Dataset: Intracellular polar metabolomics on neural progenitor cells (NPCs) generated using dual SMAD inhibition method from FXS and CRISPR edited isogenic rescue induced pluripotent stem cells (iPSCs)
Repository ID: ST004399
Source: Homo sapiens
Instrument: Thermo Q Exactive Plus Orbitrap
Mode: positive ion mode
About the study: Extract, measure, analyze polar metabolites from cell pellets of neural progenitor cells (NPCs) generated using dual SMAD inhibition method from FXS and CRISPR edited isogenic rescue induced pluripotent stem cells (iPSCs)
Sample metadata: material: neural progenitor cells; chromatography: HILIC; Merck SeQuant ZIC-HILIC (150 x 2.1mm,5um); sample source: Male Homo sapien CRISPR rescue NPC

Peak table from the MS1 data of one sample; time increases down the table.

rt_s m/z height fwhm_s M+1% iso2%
787 247.176 1.3e5 26 - -
787 174.160 5.1e4 22 - -
787 175.090 4.4e4 23 - -
787 142.134 4.4e4 14 - -
787 234.185 4.3e4 19 - -
788 95.061 7.2e5 249 - -
788 618.072 2.3e5 38 - -
788 706.510 1.3e5 45 - -
788 131.129 1.0e5 27 - -
788 120.091 5.9e4 175 - -
788 113.084 4.5e4 12 - -
788 162.102 4.5e4 38 - -
788 200.092 4.3e4 13 - -
788 147.092 4.0e4 17 - -
788 133.079 3.6e4 20 - -
790 127.087 4.0e5 6 - -
790 141.121 5.3e4 85 - -
790 209.092 5.3e4 109 - -
790 123.060 5.2e4 9 - -
790 268.119 4.9e4 10 - -
790 158.117 3.7e4 10 - -
790 109.101 3.2e4 7 - -
791 428.036 6.7e4 25 - -
791 184.108 5.3e4 94 - -
791 89.073 3.6e4 7 - -
792 150.112 5.6e4 90 - -
794 148.087 3.2e4 12 - -
794 257.967 3.1e4 12 - -
795 126.066 4.9e4 9 - -
797 993.502 7.7e4 26 - -
797 112.039 4.3e4 30 - -
798 142.105 5.1e4 146 - -
798 136.067 4.2e4 75 - -
800 706.367 1.4e5 39 - -
800 828.921 8.3e4 14 - -
800 143.118 5.7e4 130 - -
800 154.097 5.4e4 110 - -
800 101.116 4.7e4 54 - -
800 164.070 4.6e4 33 - -
800 185.077 4.4e4 27 - -
